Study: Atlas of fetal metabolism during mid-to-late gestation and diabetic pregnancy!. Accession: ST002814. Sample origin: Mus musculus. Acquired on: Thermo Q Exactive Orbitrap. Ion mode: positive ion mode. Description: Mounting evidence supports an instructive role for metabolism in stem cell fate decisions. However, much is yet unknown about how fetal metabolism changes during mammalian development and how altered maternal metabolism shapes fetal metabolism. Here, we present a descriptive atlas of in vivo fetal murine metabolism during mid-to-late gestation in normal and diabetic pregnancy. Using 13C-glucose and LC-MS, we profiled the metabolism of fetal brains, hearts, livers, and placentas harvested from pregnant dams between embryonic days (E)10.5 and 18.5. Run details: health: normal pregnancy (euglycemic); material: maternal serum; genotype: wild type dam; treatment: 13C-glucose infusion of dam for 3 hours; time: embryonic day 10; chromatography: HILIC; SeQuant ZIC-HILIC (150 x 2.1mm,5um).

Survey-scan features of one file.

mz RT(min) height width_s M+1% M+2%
174.185 26.39 6.2e3 42 - -
260.906 26.39 4.7e3 268 - -
212.128 26.45 4.2e4 101 - -
158.190 26.45 3.5e4 66 - -
214.216 26.45 5.9e3 39 - -
331.172 26.45 4.7e3 84 - -
226.097 26.51 4.8e3 155 - -
187.224 26.57 4.7e3 70 - -
155.081 26.57 4.3e3 183 - -
338.340 26.57 4.3e3 42 - -
212.114 26.63 9.6e3 52 - -
212.058 26.69 2.6e4 31 - -
171.120 26.69 7.9e3 35 - -
240.135 26.69 5.0e3 28 - -
241.144 26.69 4.7e3 80 - -
154.122 26.69 4.5e3 24 - -
159.157 26.69 3.5e3 21 - -
186.221 26.74 3.7e4 134 - -
212.013 26.74 3.6e4 87 - -
243.194 26.74 4.1e3 49 - -
316.283 26.74 3.9e3 24 - -
171.173 26.80 1.1e4 126 - -
199.096 26.80 4.2e3 45 - -
166.049 26.86 3.9e3 31 - -
237.185 26.98 4.2e3 45 - -
138.091 27.03 4.3e3 62 - -
421.199 27.03 4.1e3 42 - -
174.076 27.09 3.8e3 35 - -
110.060 27.09 3.8e3 35 - -
171.120 27.15 7.1e3 35 - -
205.143 27.15 4.9e3 28 - -
570.455 27.15 4.2e3 31 - -
245.210 27.15 4.0e3 28 - -
366.209 27.21 4.3e3 17 - -
159.065 27.21 4.1e3 28 - -
205.118 27.26 4.1e3 28 - -
179.106 27.32 4.1e3 101 - -
104.043 27.38 5.0e3 77 - -
224.128 27.38 4.7e3 66 - -
226.159 27.38 4.0e3 35 - -
204.086 27.44 4.2e3 42 - -
281.265 27.56 4.9e3 24 - -
171.106 27.61 4.7e3 21 - -
215.138 27.61 4.1e3 17 - -
216.232 27.67 4.7e3 31 - -
212.058 27.78 2.8e4 17 - -
